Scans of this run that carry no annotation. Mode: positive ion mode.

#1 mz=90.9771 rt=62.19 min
65.0391 227
72.9501 102
73.0846 999
76.0319 98

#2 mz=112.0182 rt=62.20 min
56.9654 26
69.0453 69
70.0656 36
77.0132 21
79.9970 95
84.0811 27
88.0045 54
89.0022 999
94.0403 35
95.0242 221
95.0607 24
98.0075 212
112.0183 57

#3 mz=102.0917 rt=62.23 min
56.9654 999
61.0078 70
70.0131 403
79.0183 450
88.0235 53
102.0916 56

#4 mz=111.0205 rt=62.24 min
56.9654 71
60.0449 33
78.9994 137
79.0181 37
83.0608 25
88.0046 999
97.0098 175
111.0202 30

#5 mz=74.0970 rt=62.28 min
56.0501 415
57.0341 156
57.0454 33
57.0705 10
70.0657 8
74.0969 999

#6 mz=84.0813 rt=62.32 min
55.0549 12
56.0501 238
57.0534 19
67.0548 13
82.0655 6
84.0811 999

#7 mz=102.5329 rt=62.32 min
56.9654 999
58.0659 21
59.0609 121
61.0078 29
70.0131 429
74.0967 24
79.0183 435
88.0233 45

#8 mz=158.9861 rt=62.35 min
56.9654 112
58.9611 426
76.9334 523
90.9769 436
94.9438 141
97.9915 555
115.0467 139
116.0019 407
117.9595 999
117.9974 119
134.0122 125
135.9701 112
136.0080 144
158.9856 116

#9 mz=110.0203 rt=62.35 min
68.9939 23
69.0452 72
72.9375 41
77.9992 614
87.0044 999
90.9481 32
96.0097 40
110.0199 49

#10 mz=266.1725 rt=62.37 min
56.9653 140
57.0703 32
64.9780 48
134.0325 30
225.0423 32
243.0903 47
263.1565 27
266.1721 999

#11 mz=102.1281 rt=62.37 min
56.9655 999
61.0080 84
70.0131 381
74.0968 40
79.0183 472
88.0235 70
102.1279 134

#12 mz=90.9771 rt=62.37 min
54.9140 163
65.0391 284
73.0847 999

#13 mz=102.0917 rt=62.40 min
56.9655 999
61.0078 73
70.0131 447
79.0184 446
88.0235 74
102.0914 61

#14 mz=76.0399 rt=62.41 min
56.0500 20
58.0294 155
58.0658 973
59.0372 999
70.9606 21
76.0398 959

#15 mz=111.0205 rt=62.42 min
56.9654 71
60.0449 53
78.9994 129
79.0183 32
83.0609 23
88.0046 999
97.0098 190
111.0203 36

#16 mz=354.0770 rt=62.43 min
56.9654 31
62.9823 174
64.9779 72
104.0084 97
104.9924 216
132.9871 865
144.0395 24
146.0186 119
172.0344 26
216.0242 159
226.0682 88
244.0783 349
336.0659 248
354.0763 999

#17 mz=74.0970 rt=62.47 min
56.0502 413
57.0341 153
57.0454 36
57.0704 8
70.0657 9
74.0969 999

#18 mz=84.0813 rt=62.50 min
55.0549 19
56.0501 228
57.0535 14
57.0704 5
67.0548 18
82.0656 6
84.0811 999

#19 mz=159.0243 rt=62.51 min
56.9655 135
58.9611 445
76.9284 97
76.9334 590
90.9770 362
94.9438 151
97.9916 543
115.0470 102
116.0020 457
117.9596 999
117.9977 115
134.0125 177
135.9699 106
136.0080 129

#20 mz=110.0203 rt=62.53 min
68.0500 20
69.0452 90
72.9375 46
77.9992 528
87.0044 999
90.9481 31
93.0450 25
96.0094 44
110.0201 57

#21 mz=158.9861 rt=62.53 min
56.9654 132
58.9611 419
76.9334 508
90.9769 417
94.9439 133
97.9916 557
115.0471 124
116.0019 449
117.9595 999
117.9975 105
134.0124 140
135.9699 119
136.0080 127
158.9861 121

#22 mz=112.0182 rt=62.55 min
56.9655 35
68.0081 30
69.0452 77
70.0656 43
79.9970 137
84.0811 30
88.0046 76
89.0023 999
94.0403 26
95.0243 243
95.0607 27
98.0075 228
101.0112 27
112.0182 56

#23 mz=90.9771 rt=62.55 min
65.0390 399
73.0845 999

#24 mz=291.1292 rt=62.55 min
56.9654 35
64.9779 22
90.9769 16
108.0126 22
161.0178 10
181.8881 10
183.0359 12
185.0524 11
261.0815 47
262.0908 12
291.1284 999

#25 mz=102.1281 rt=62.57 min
56.9654 999
61.0079 74
70.0131 497
74.0969 21
79.0183 465
84.0813 20
88.0235 67
102.1280 156

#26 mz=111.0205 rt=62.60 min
56.9654 85
60.0450 49
78.9993 186
79.0183 72
83.0608 31
88.0046 999
97.0098 242
111.0204 42

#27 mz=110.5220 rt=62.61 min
56.9654 65
60.0450 36
69.0453 65
72.9376 25
77.9992 200
78.9994 115
79.0184 66
83.0608 40
87.0044 443
88.0046 999
90.9482 23
93.0449 23
97.0098 195
99.0139 22

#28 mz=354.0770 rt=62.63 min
56.9652 30
62.9823 156
64.9778 34
72.0811 26
104.0083 102
104.9925 231
132.9871 893
146.0184 120
172.0347 70
216.0243 136
226.0686 108
244.0787 370
336.0656 268
354.0761 999

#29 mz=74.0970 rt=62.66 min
56.0502 443
57.0342 174
57.0454 38
57.0706 14
74.0969 999

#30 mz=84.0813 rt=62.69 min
55.0549 15
56.0501 225
57.0535 16
67.0548 19
82.0656 6
84.0811 999

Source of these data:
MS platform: Q Exactive Plus
Sample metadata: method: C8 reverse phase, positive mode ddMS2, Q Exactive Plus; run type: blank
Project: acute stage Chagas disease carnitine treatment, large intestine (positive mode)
